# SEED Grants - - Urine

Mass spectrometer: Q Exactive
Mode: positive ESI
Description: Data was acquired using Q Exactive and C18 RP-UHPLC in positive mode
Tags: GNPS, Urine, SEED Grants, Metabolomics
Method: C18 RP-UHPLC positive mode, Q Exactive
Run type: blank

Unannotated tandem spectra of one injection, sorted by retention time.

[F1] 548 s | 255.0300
masses = [74.9311,83.0217,98.9865,116.9970,134.9630,135.0077,152.9738,159.0190,170.9844,177.0295,194.9956,195.0404,213.0062]
heights = [4,8,22,30,11,26,62,44,42,100,43,10,22]

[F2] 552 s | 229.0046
masses = [70.0655,115.9820,141.9592,157.9921,158.9881,168.9724,182.9992,183.9828,184.9648,186.9831,200.0135,201.0096]
heights = [4,5,4,5,100,8,8,4,4,20,4,61]

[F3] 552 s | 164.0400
masses = [56.9651,69.0338,80.9454,84.9598,98.9865,100.0758,101.9861,102.9702,105.0333,116.9660,116.9972,117.0547,119.9969,120.9808,135.0076,139.0296,139.9821,140.9820,141.0250,141.9784,144.9920,153.0178,164.0413]
heights = [8,4,4,100,12,12,6,26,10,12,24,5,7,12,46,7,18,4,91,4,8,6,37]

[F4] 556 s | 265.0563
masses = [61.0400,84.9598,98.9865,101.9861,102.9701,116.9973,119.9968,130.0499,135.0077,144.9921,163.0027,177.9672,181.0132,205.0245]
heights = [4,15,6,5,5,7,3,4,6,31,100,4,13,15]

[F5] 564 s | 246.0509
masses = [61.0400,84.9598,98.9865,101.9861,102.9700,116.9972,119.9968,135.0077,144.9920,163.0026,181.0128,185.9492,203.9144,205.0248]
heights = [7,20,7,5,5,7,3,8,29,100,12,4,6,6]

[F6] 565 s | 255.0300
masses = [83.0217,98.9866,116.9971,134.9632,135.0077,152.9739,153.0179,159.0190,170.9845,177.0296,194.9956,195.0402,213.0064]
heights = [11,29,30,12,31,70,3,43,46,100,40,12,19]

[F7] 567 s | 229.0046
masses = [70.0655,151.0389,157.9915,158.9880,168.9725,182.9992,186.9829,201.0097,202.0097]
heights = [5,5,6,100,9,7,18,62,4]

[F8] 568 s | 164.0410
masses = [56.9653,83.0492,84.9598,98.9865,100.0758,101.9860,102.9702,105.0336,116.9660,116.9971,117.0545,119.9966,120.9808,135.0077,139.0296,139.9823,140.9825,141.0250,144.9920,153.0184,164.0414]
heights = [6,3,100,9,12,4,24,5,10,26,4,5,14,43,8,20,4,89,8,5,32]

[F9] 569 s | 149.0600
masses = [86.0601,88.9529,89.9400,90.0373,90.9034,93.0700,105.0335,107.9505,121.0283,122.0193,125.9609,126.0551,130.9664,131.0495,139.0292,149.0599]
heights = [100,7,6,7,5,5,66,8,8,15,9,3,8,3,6,88]

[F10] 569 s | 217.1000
masses = [51.0422,56.8987,61.0401,62.0529,89.9636,90.9798,116.9970,129.9205,135.0075,148.8431,149.9960,160.9661,170.9842,174.9797,175.9718,177.0289,193.9843]
heights = [15,14,100,19,31,18,32,17,28,20,20,35,74,28,75,32,24]

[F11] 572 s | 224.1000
masses = [56.9652,61.0401,84.9598,90.9477,98.9866,101.9858,102.9702,111.0442,113.9634,114.0662,116.9969,121.0654,132.9588,135.0076,141.9589,144.9920,155.9747,156.9829,163.0028,174.9936,177.9553,177.9688,178.0974,181.0131,195.9780,200.9727]
heights = [3,20,28,4,11,4,10,4,6,11,6,3,4,11,5,25,19,4,100,5,10,5,12,14,4,20]

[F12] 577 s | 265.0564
masses = [61.0401,84.9597,98.9866,101.9863,102.9701,116.9971,130.0497,135.0076,144.9921,163.0027,177.9674,181.0130,205.0242]
heights = [4,17,6,4,5,7,3,6,35,100,4,12,15]

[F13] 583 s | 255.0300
masses = [74.9311,83.0217,98.9865,116.9971,134.9630,135.0077,152.9738,153.0184,159.0190,170.9844,177.0295,194.9956,195.0398,213.0062]
heights = [3,10,23,30,8,22,59,3,46,43,100,41,10,20]

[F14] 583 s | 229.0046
masses = [70.0654,141.9594,151.0390,157.9919,158.9880,168.9718,182.9987,186.9829,201.0097]
heights = [4,5,4,6,100,9,9,16,58]

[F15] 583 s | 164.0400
masses = [56.9653,83.0491,84.9598,98.9866,100.0756,101.9862,102.9703,105.0334,116.9661,116.9971,117.0546,119.9967,120.9809,135.0076,139.0291,139.9820,141.0250,144.9918,153.0183,164.0415]
heights = [7,5,100,18,16,5,28,12,10,25,4,6,15,48,8,21,98,6,6,37]

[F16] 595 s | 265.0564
masses = [61.0401,84.9598,98.9866,101.9864,102.9704,116.9970,130.0501,135.0078,144.9920,163.0027,177.9670,181.0131,205.0242]
heights = [4,16,6,5,6,9,9,7,31,100,5,13,14]

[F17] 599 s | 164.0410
masses = [84.9598,98.9866,100.0757,102.9703,105.0335,116.9664,116.9971,135.0077,139.0293,139.9823,141.0251,164.0413]
heights = [35,5,16,6,9,5,11,15,10,10,100,38]

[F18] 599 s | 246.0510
masses = [84.9598,98.9864,101.9864,102.9702,116.9972,119.9967,135.0076,144.9921,163.0027,181.0130,205.0244]
heights = [19,7,4,6,9,4,9,27,100,13,7]

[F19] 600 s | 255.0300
masses = [74.9311,83.0217,98.9866,116.9971,134.9630,135.0076,152.9738,159.0191,170.9847,177.0296,194.9959,195.0400,213.0061]
heights = [3,14,30,39,12,34,71,45,40,100,39,7,16]

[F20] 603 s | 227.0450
masses = [84.9597,86.0965,98.9865,100.1120,101.9862,102.9702,114.0664,116.9970,119.9965,120.9807,135.0075,144.9920,162.0073,163.0026,181.0132,186.0187]
heights = [39,5,10,7,6,9,5,13,5,3,16,27,3,100,14,5]

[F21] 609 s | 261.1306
masses = [61.0401,87.0502,132.9692,149.9956,160.9648,174.9917,183.0463,192.7925,193.0016,200.9915,205.9038,261.1301]
heights = [6,6,12,11,9,7,9,5,30,10,7,100]

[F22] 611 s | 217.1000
masses = [56.0410,59.0664,59.9810,67.9984,74.9312,89.9638,93.0699,98.9866,108.9499,116.9970,132.9586,132.9687,135.0075,135.9259,149.9960,151.9382,152.9737,153.9368,170.9841,176.9715,194.9960]
heights = [5,6,7,6,11,42,7,33,6,50,12,7,70,10,29,26,100,45,81,8,12]

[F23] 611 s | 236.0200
masses = [56.9652,74.9313,83.0217,98.9865,116.9970,134.0242,134.9630,135.0077,152.9331,152.9738,153.0185,159.0187,170.9435,170.9841,171.9452,172.9428,172.9778,177.0296,193.9599,194.9956,195.0401,213.0063]
heights = [3,5,7,41,45,3,14,49,25,91,6,41,98,66,4,14,11,100,3,21,14,7]

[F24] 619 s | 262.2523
masses = [80.9093,89.9635,116.9746,131.9850,132.9693,149.9962,150.9802,157.0188,160.9639,174.9911,175.9753,178.1589,178.9746,193.0021,252.0862,262.2534]
heights = [2,3,4,4,14,15,4,2,10,13,3,21,5,22,2,100]

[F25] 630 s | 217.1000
masses = [80.9479,89.9636,133.9285,135.9264,149.9966,151.9389,152.9744,153.9370,170.9832,171.9471,176.9525]
heights = [4,4,16,29,6,41,3,100,3,17,12]

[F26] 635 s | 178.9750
masses = [95.0491,105.0335,106.0368,111.9683,113.9636,116.9719,124.0392,129.9788,135.0554,138.0660,139.9879]
heights = [3,100,14,13,4,24,3,7,9,4,11]

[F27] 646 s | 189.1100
masses = [120.9649,121.0774,121.9728,148.0871,166.9517,172.0869]
heights = [28,19,66,100,36,80]

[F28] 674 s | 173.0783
masses = [56.9132,58.9095,86.0967,106.9362,125.8298,173.0780]
heights = [5,8,8,7,7,100]

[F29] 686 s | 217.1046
masses = [80.9479,90.9767,193.9997,217.1048]
heights = [43,16,5,100]
